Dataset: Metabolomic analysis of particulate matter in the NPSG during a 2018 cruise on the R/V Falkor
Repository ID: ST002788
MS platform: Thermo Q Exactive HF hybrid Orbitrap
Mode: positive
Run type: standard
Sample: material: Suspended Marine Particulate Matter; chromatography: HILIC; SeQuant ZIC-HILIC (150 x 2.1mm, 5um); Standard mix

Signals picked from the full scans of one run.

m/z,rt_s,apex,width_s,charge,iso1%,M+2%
71.086,4,5.9e4,6,-,-,-
67.055,4,5.2e4,6,-,-,-
72.053,4,4.1e4,6,-,-,-
70.066,5,1.4e5,60,-,-,-
228.069,5,1.3e5,4,-,-,-
170.027,5,8.2e4,4,-,-,-
213.282,5,5.4e4,4,-,-,-
69.034,5,5.2e4,6,-,-,-
214.901,5,4.3e4,4,-,-,-
119.069,5,1.1e5,11,-,-,-
159.027,5,4.8e4,4,-,-,-
134.071,8,1.8e5,4,-,-,-
137.071,8,1.7e5,4,-,-,-
113.046,8,1.7e5,5,-,-,-
135.067,8,1.7e5,4,-,-,-
141.066,8,1.7e5,4,-,-,-
164.082,8,1.6e5,4,-,-,-
114.055,8,1.6e5,4,-,-,-
96.081,8,1.6e5,4,-,-,-
90.092,8,1.4e5,199,-,-,-
123.056,8,1.2e5,6,-,-,-
96.045,8,1.2e5,4,-,-,-
173.082,8,1.0e5,8,-,-,-
102.055,8,8.4e4,6,-,-,-
98.097,8,8.2e4,8,-,-,-
121.966,10,7.0e4,14,-,-,-
112.062,10,4.1e4,16,-,-,-
284.295,11,4.8e4,19,-,-,-
222.966,11,4.6e4,14,-,-,-
102.022,11,4.6e4,7,-,-,-
214.144,12,3.4e4,6,-,-,-
136.076,14,1.1e5,36,-,-,-
408.259,14,1.1e5,66,-,-,-
332.243,14,3.6e4,10,-,-,-
130.065,15,6.9e4,29,-,-,-
122.060,15,5.6e4,39,-,-,-
116.119,15,4.3e4,23,-,-,-
464.286,15,4.2e4,10,-,-,-
354.099,15,4.6e4,34,-,-,-
392.264,18,7.4e4,60,-,-,-
